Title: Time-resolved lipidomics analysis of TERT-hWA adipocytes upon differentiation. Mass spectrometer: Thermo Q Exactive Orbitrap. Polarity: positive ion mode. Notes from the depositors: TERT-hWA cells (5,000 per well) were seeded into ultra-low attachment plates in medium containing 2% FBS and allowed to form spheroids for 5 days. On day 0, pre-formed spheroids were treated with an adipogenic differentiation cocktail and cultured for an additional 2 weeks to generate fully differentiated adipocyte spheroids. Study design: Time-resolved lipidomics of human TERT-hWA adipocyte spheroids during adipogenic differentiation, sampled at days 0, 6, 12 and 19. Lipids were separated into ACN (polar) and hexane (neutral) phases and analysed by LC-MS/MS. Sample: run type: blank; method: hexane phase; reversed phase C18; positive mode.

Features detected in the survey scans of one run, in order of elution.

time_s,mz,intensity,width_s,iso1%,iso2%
1617,478.1787,9.3e4,798,-,-
1617,263.6846,9.1e4,212,-,-
1619,351.9122,1.9e5,204,-,-
1619,552.1975,1.0e5,975,-,-
1619,334.8372,6.5e4,675,-,-
1619,520.4372,6.4e4,193,-,-
1619,338.3419,6.0e4,220,-,-
1619,384.3472,5.9e4,220,-,-
1619,311.1843,5.1e4,218,-,-
1619,278.2692,5.1e4,143,-,-
1619,833.2429,3.7e4,40,-,-
1622,584.4739,1.2e5,1133,-,-
1622,263.0818,8.5e4,450,-,-
1622,326.2541,8.1e4,1130,-,-
1622,253.2164,7.9e4,782,-,-
1622,303.2896,7.5e4,887,-,-
1622,548.8765,6.2e4,180,-,-
1622,773.2753,5.5e4,510,-,-
1622,567.5741,4.9e4,138,-,-
1622,266.8499,4.8e4,108,-,-
1625,433.3317,1.4e5,471,-,-
1625,615.4879,6.6e4,855,-,-
1625,381.3411,6.3e4,579,-,-
1625,330.3005,6.3e4,592,-,-
1625,323.1469,5.0e4,53,-,-
1625,583.3783,5.0e4,34,-,-
1625,601.4720,4.7e4,34,-,-
1625,483.8656,4.3e4,40,-,-
1627,388.8593,7.6e4,394,-,-
1627,585.4497,6.9e4,386,-,-
1627,458.8441,5.7e4,32,-,-
1630,366.2529,1.0e5,122,-,-
1630,385.7756,8.3e4,445,-,-
1630,291.8716,7.5e4,429,-,-
1630,594.6023,7.1e4,645,-,-
1630,406.7858,6.8e4,241,-,-
1630,274.1885,5.8e4,405,-,-
1630,349.2370,5.5e4,182,-,-
1633,264.2536,1.7e5,927,-,-
1633,492.4418,1.6e5,318,-,-
1633,295.2268,1.0e5,683,-,-
1633,450.3582,1.0e5,726,-,-
1633,562.5204,9.8e4,368,-,-
1633,448.3509,8.9e4,487,-,-
1633,332.9993,8.4e4,538,-,-
1633,646.4601,7.3e4,616,-,-
1633,298.2458,6.9e4,352,-,-
1633,283.1155,6.2e4,384,-,-
1633,330.2640,5.7e4,90,-,-
1633,281.2108,4.6e4,90,-,-
1633,290.1602,4.4e4,48,-,-
1633,343.1733,4.0e4,29,-,-
1635,527.3653,1.8e5,206,-,-
1635,289.2739,1.8e5,937,-,-
1635,291.2531,1.5e5,1189,-,-
1635,393.2895,1.5e5,193,-,-
1635,434.7807,6.5e4,361,-,-
1635,325.2924,5.8e4,42,-,-
1635,419.3521,5.2e4,148,-,-
1635,259.2054,4.9e4,56,-,-
1635,391.2582,4.5e4,190,-,-
1635,279.1433,4.1e4,16,-,-
1638,372.3196,1.6e5,817,-,-
1638,411.1725,1.3e5,704,-,-
1638,281.2476,1.1e5,847,-,-
1638,260.1940,9.1e4,731,-,-
1638,326.3419,5.6e4,209,-,-
1638,407.8461,5.2e4,29,-,-
1638,498.4006,4.8e4,48,-,-
1638,309.1312,4.6e4,74,-,-
1638,332.3314,4.5e4,21,-,-
1638,257.2114,3.9e4,37,-,-
1640,356.2794,1.2e5,831,-,-
1640,313.2738,1.2e5,833,-,-
1640,310.2228,1.1e5,1313,-,-
1640,255.1958,8.8e4,900,-,-
1640,322.8685,8.5e4,254,-,-
1640,287.9617,8.2e4,458,-,-
1640,379.2528,5.1e4,66,-,-
1643,251.2005,1.5e5,798,-,-
1643,415.3168,6.3e4,71,-,-
1643,293.2095,6.3e4,672,-,-
1643,380.8272,5.9e4,114,-,-
1643,343.1313,4.8e4,26,-,-
1643,279.1943,4.7e4,40,-,-
1646,319.2246,1.5e5,750,-,-
1646,504.3482,9.1e4,262,71,-
1646,405.8492,7.5e4,174,-,-
1646,262.1652,6.4e4,1176,-,-
1646,493.4450,5.9e4,196,-,-
1646,761.2207,5.3e4,74,-,-
1646,355.2890,4.8e4,13,-,-
1646,529.4620,4.5e4,32,-,-
1648,380.2798,1.3e5,549,-,-
1648,338.2690,1.3e5,463,-,-
1648,362.7593,7.0e4,243,-,-
1648,551.5147,6.1e4,82,-,-
1651,272.1859,1.5e5,876,-,-
1651,441.7884,9.4e4,487,-,-
1651,283.8399,7.3e4,185,-,-
1651,666.6877,6.3e4,363,-,-
1651,286.2016,6.0e4,329,-,-
1651,667.9512,6.0e4,164,-,-
1651,363.2311,5.4e4,127,-,-
1651,832.2416,5.0e4,111,83,-
1651,539.1646,4.5e4,48,-,-
1654,445.6366,1.7e5,161,87,-
1654,279.2320,1.3e5,897,-,-
1654,554.1766,9.2e4,937,45,-
1654,432.2813,4.9e4,16,-,-
1654,538.1450,4.6e4,19,-,-
1654,371.1014,4.6e4,50,-,-
1654,392.7957,4.2e4,29,-,-
1656,363.2525,1.4e5,672,-,-
1656,256.2637,1.4e5,956,-,-
1656,531.4779,8.8e4,410,-,-
1656,453.3984,8.3e4,866,-,-
1656,513.4196,7.8e4,895,-,-
1656,497.4249,7.6e4,707,-,-
1656,378.8305,6.2e4,116,-,-
1656,362.2161,4.7e4,56,-,-
1659,546.3434,1.5e5,691,-,-
1659,314.1962,1.4e5,798,-,-
1659,470.2462,8.6e4,823,-,-
1659,277.1416,8.6e4,576,-,-
1659,321.2406,7.3e4,573,-,-
1659,462.1471,6.8e4,161,-,-
1659,377.2688,5.7e4,164,-,-
1659,264.8528,5.5e4,241,-,-
1659,668.4534,5.5e4,29,-,-
1659,341.7984,4.6e4,26,-,-
1659,320.2069,4.0e4,29,-,-
1659,288.2536,3.7e4,29,-,-
1662,257.1906,1.0e5,573,-,-
1662,338.2322,7.4e4,579,-,-
1662,460.3064,6.8e4,726,-,-
1662,332.8401,6.6e4,584,-,-
1662,585.3762,5.2e4,58,-,-
1662,374.3267,5.0e4,29,-,-
1662,300.2170,4.6e4,45,-,-
1662,399.3475,4.5e4,34,-,-
1664,289.9317,1.6e5,275,-,-
1664,315.2533,1.2e5,774,-,-
1664,425.3656,1.1e5,825,-,-
1664,366.2642,1.0e5,771,-,-
1664,563.3704,7.2e4,680,-,-
1664,271.2270,6.8e4,842,-,-
1664,295.2120,6.6e4,801,-,-
1664,334.4791,6.1e4,71,-,-
1664,378.2127,5.8e4,560,-,-
1667,548.3758,1.0e5,161,-,-
1667,336.5680,8.0e4,262,73,-
1667,281.8429,7.5e4,185,-,-
1667,268.1756,6.3e4,509,-,-
1667,332.3313,5.7e4,82,-,-
1667,297.2791,5.6e4,219,-,-
1667,356.3890,4.9e4,98,-,-
1670,328.0816,1.8e5,807,-,-
1670,363.1719,1.4e5,866,-,-
1670,285.9648,7.9e4,426,-,-
1670,316.2120,5.9e4,299,-,-
1670,390.8560,5.4e4,225,-,-
1670,766.5820,5.3e4,56,-,-
1670,538.1451,5.1e4,58,-,-
1670,308.8618,4.9e4,37,-,-
1670,485.3596,4.7e4,66,-,-
1672,294.1551,1.4e5,967,-,-
1672,347.8904,1.2e5,225,-,-
1672,278.1316,6.7e4,485,-,-
1672,362.2270,5.6e4,185,-,-
1672,353.2300,4.6e4,29,-,-
1672,267.2686,4.4e4,50,-,-
1675,335.2213,1.0e5,734,-,-
1675,332.2064,8.7e4,804,-,-
1675,264.9100,8.1e4,379,-,-
1675,326.2688,7.1e4,777,-,-
1675,754.3381,7.0e4,159,-,-
1675,321.2056,6.3e4,464,-,-
1675,256.8209,5.7e4,135,-,-
1675,311.2946,5.6e4,196,-,-
1675,464.2928,5.5e4,148,-,-
1675,702.5366,4.9e4,26,-,-
1675,290.9524,4.2e4,40,-,-
1677,334.7297,5.9e4,34,-,-
1677,361.8562,5.3e4,249,-,-
1680,253.1800,1.3e5,801,-,-
1680,422.2902,5.7e4,436,-,-
1680,293.8687,5.0e4,119,-,-
1680,277.2156,3.9e4,21,-,-
1683,357.1469,8.6e4,439,-,-
1683,371.1627,7.8e4,405,-,-
1683,516.4268,6.9e4,480,-,-
1683,389.3463,5.7e4,562,-,-
1683,315.1498,5.7e4,214,-,-
1683,498.4005,4.9e4,18,-,-
1683,341.0939,4.3e4,77,-,-
1683,555.1774,3.9e4,16,-,-
1685,386.9189,8.8e4,283,-,-
1685,290.2845,6.6e4,1291,-,-
1685,285.2983,6.5e4,710,-,-
1685,325.2923,4.7e4,40,-,-
1691,409.3724,7.7e4,1010,-,-
1691,277.1781,5.6e4,510,-,-
1691,368.2646,5.4e4,40,-,-
1691,430.3898,4.2e4,29,-,-
1693,365.9191,1.3e5,153,-,-
1693,320.8715,1.3e5,222,-,-
1693,403.2330,1.1e5,831,-,-
1693,553.1981,4.6e4,103,-,-
1693,259.2052,4.6e4,24,-,-
1696,330.1700,5.9e4,167,-,-
1696,488.3953,5.7e4,182,-,-
1696,500.2435,5.2e4,135,-,-
1696,692.8344,4.4e4,18,-,-
1696,290.1601,4.3e4,21,-,-
1699,265.2165,1.4e5,849,-,-
1699,261.1312,5.3e4,79,-,-
1699,295.2632,5.0e4,137,-,-
1699,399.3473,4.7e4,77,-,-
1699,832.2411,4.6e4,24,-,-
1699,287.1473,4.5e4,18,-,-
1701,293.1968,1.4e5,1104,-,-
1701,352.2479,1.4e5,608,-,-
1701,336.2020,6.0e4,450,-,-
1701,258.1703,5.5e4,172,-,-
1704,370.1289,1.3e5,777,-,-
1704,335.2560,5.6e4,547,-,-
1704,281.2108,5.0e4,103,-,-
1704,364.2335,4.9e4,90,-,-
1704,417.8180,4.6e4,32,-,-
1704,483.8652,4.1e4,16,-,-
1704,343.1730,3.9e4,18,-,-
1707,562.3664,1.8e5,823,-,-
1707,281.1652,1.1e5,710,-,-
1707,295.1156,5.8e4,251,-,-
1707,317.1360,4.5e4,29,-,-
1707,320.2070,4.0e4,24,-,-
1707,341.2672,3.9e4,37,-,-
1709,285.2426,7.6e4,876,-,-
1712,330.9001,1.7e5,432,-,-
1712,402.3581,5.0e4,100,-,-
1712,252.0507,5.0e4,82,-,-
1714,416.3740,4.1e4,37,-,-
1717,359.8591,7.8e4,463,-,-
1717,590.5520,4.0e4,61,-,-
1720,415.3166,5.2e4,98,-,-
1720,267.2686,4.5e4,24,-,-
1720,291.1569,3.9e4,19,-,-
1722,485.3596,5.0e4,101,-,-
1722,369.1888,4.1e4,48,-,-
1725,253.1417,8.5e4,688,-,-
1725,480.1584,6.8e4,648,-,-
1725,519.3605,5.4e4,167,-,-
1725,497.8310,5.1e4,16,-,-
1725,385.1834,4.5e4,32,-,-
1725,317.1944,4.1e4,32,-,-
1728,299.2583,7.3e4,790,-,-
1728,456.2301,4.3e4,26,-,-
1728,761.2209,3.9e4,21,-,-
1730,302.1964,1.6e5,1176,-,-
1730,470.3332,5.3e4,32,-,-
1733,356.3889,5.0e4,16,-,-
1733,419.8148,4.3e4,24,-,-
1736,334.1862,7.0e4,445,-,-
1736,290.1601,4.5e4,37,-,-
1736,380.8273,4.0e4,29,-,-
1736,300.2169,4.0e4,32,-,-
1738,252.9975,1.2e5,737,-,-
1738,288.2253,9.3e4,474,-,-
1738,332.0058,7.9e4,696,-,-
1738,498.4005,5.7e4,238,-,-
1738,446.3053,5.3e4,24,-,-
1738,355.2820,5.0e4,40,-,-
1738,258.2069,4.2e4,21,-,-
1741,327.1784,5.7e4,40,-,-
1741,330.2640,5.3e4,45,-,-
1744,571.4615,8.6e4,956,-,-
1744,274.1646,6.5e4,613,-,-
1744,541.4510,6.4e4,225,-,-
1744,308.2072,6.2e4,598,-,-
1744,279.1433,3.9e4,32,-,-
1746,432.2812,5.2e4,79,-,-
1749,524.8345,6.3e4,400,-,-
1749,416.3740,5.0e4,26,-,-
1749,378.8304,4.2e4,24,-,-
1751,319.2844,5.8e4,661,-,-
1754,368.2647,5.1e4,69,-,-
1754,311.2947,4.7e4,21,-,-
1757,456.8472,8.2e4,416,-,-
1757,626.2373,8.2e4,788,-,-
1757,341.1575,8.0e4,627,-,-
1757,356.3889,4.9e4,61,-,-
1759,269.2478,1.6e5,908,-,-
1759,281.1364,6.6e4,296,-,-
1759,463.1315,6.4e4,355,-,-
1759,304.1757,6.0e4,485,-,-
1759,283.1754,5.8e4,477,-,-
1759,293.1362,4.7e4,40,-,-
1759,362.2161,4.4e4,34,-,-
1759,346.2226,4.4e4,24,-,-
1762,263.6846,5.4e4,32,-,-
1762,257.1750,5.1e4,153,-,-
1762,311.1844,5.1e4,212,-,-
1762,385.1840,4.8e4,21,-,-
1762,290.9524,4.4e4,34,-,-
1765,497.3978,6.7e4,360,-,-
1765,352.2339,5.6e4,349,-,-
1765,257.2113,5.3e4,66,-,-
1765,454.2933,4.6e4,13,-,-
1765,568.3253,4.6e4,18,-,-
1767,251.0004,1.7e5,737,-,-
1767,288.1807,6.1e4,723,-,-
1767,585.4766,4.2e4,29,-,-
1770,357.9192,7.7e4,416,-,-
1770,751.5625,6.0e4,389,-,-
1770,415.3166,5.0e4,21,-,-
1770,287.1474,4.4e4,48,-,-
1770,369.2976,4.4e4,16,-,-
1773,556.4426,1.9e5,1146,-,-
1773,295.1517,6.5e4,662,-,-
1773,363.3109,5.5e4,85,-,-
1773,519.3607,4.4e4,21,-,-
1773,259.2054,4.1e4,34,-,-
1775,252.1889,1.2e5,1168,-,-
1775,363.2312,5.4e4,53,-,-
1775,493.8943,5.3e4,172,-,-
1775,343.1732,5.1e4,48,-,-
1775,272.2224,5.0e4,63,-,-
1775,583.3783,4.8e4,53,-,-
1775,317.1362,4.5e4,42,-,-
1781,337.2353,8.6e4,793,-,-
1781,266.8499,5.0e4,87,-,-
1781,293.8687,4.5e4,61,-,-
1781,431.9175,4.1e4,18,-,-
1783,260.1859,1.6e5,734,-,-
1786,330.1701,4.7e4,61,-,-
1788,364.2333,4.3e4,27,-,-
1788,279.1941,4.3e4,34,-,-
1791,355.2819,6.7e4,72,-,-
1791,339.1418,5.7e4,386,-,-
1791,349.2368,5.4e4,119,-,-
1791,311.2946,5.2e4,48,-,-
1791,416.3741,4.9e4,69,-,-
1791,300.2169,4.7e4,34,-,-
1791,341.2672,4.4e4,16,-,-
1794,414.3133,1.7e5,589,-,-
1794,309.2274,1.5e5,1178,-,-
1794,429.2615,7.5e4,723,-,-
1794,369.1889,4.7e4,37,-,-
1796,614.4844,1.6e5,1178,-,-
1796,283.1901,6.5e4,747,-,-
1796,320.2434,6.1e4,331,-,-
1796,402.3581,6.0e4,175,-,-
1796,260.1495,6.0e4,267,-,-
1796,297.1688,5.7e4,379,-,-
1796,310.2004,5.3e4,16,-,-
1796,488.3953,4.9e4,32,-,-
1796,464.2926,4.7e4,56,-,-
1796,258.1704,4.7e4,13,-,-
1796,666.6877,4.7e4,40,-,-
1796,430.3897,4.4e4,29,-,-
1799,400.8278,1.0e5,734,-,-
1799,385.1832,4.7e4,21,-,-
1802,327.1783,6.2e4,154,-,-
1802,568.3254,5.8e4,21,-,-
1802,483.8655,5.0e4,69,-,-
1802,555.1769,4.7e4,27,-,-
1802,601.4719,4.6e4,85,-,-
1804,368.2920,6.4e4,581,-,-
1804,400.8846,6.0e4,424,-,-
1804,304.3001,5.6e4,381,-,-
1804,267.2319,5.5e4,473,-,-
1807,439.3829,1.6e5,935,-,-
1807,495.8344,7.1e4,721,-,-
1807,332.8971,6.9e4,389,-,-
1807,345.8977,4.6e4,21,-,-
1807,317.1942,4.4e4,37,-,-
1810,325.1627,6.0e4,622,-,-
1810,293.1362,4.5e4,37,-,-
1812,268.1991,6.1e4,498,-,-
1815,288.2172,4.6e4,24,-,-
1815,379.2530,4.5e4,24,-,-
1818,301.9006,1.1e5,734,-,-
1818,273.1389,6.9e4,687,-,-
1818,832.2418,4.3e4,32,-,-
1818,702.5364,4.1e4,26,-,-
1818,341.3052,3.7e4,24,-,-
1820,269.1362,1.3e5,621,-,-
1820,325.1991,6.9e4,661,-,-
1820,520.4374,5.4e4,61,-,-
1820,309.1312,5.1e4,138,-,-
1823,415.2729,1.2e5,677,-,-
1823,415.8778,4.9e4,53,-,-
1823,419.3522,4.7e4,29,-,-
1826,454.2931,5.1e4,34,-,-
1826,291.9624,4.7e4,69,-,-
1828,313.1620,8.9e4,747,-,-
1831,329.1576,7.6e4,683,-,-
1831,317.3053,6.4e4,718,-,-
1831,434.7806,5.9e4,98,-,-
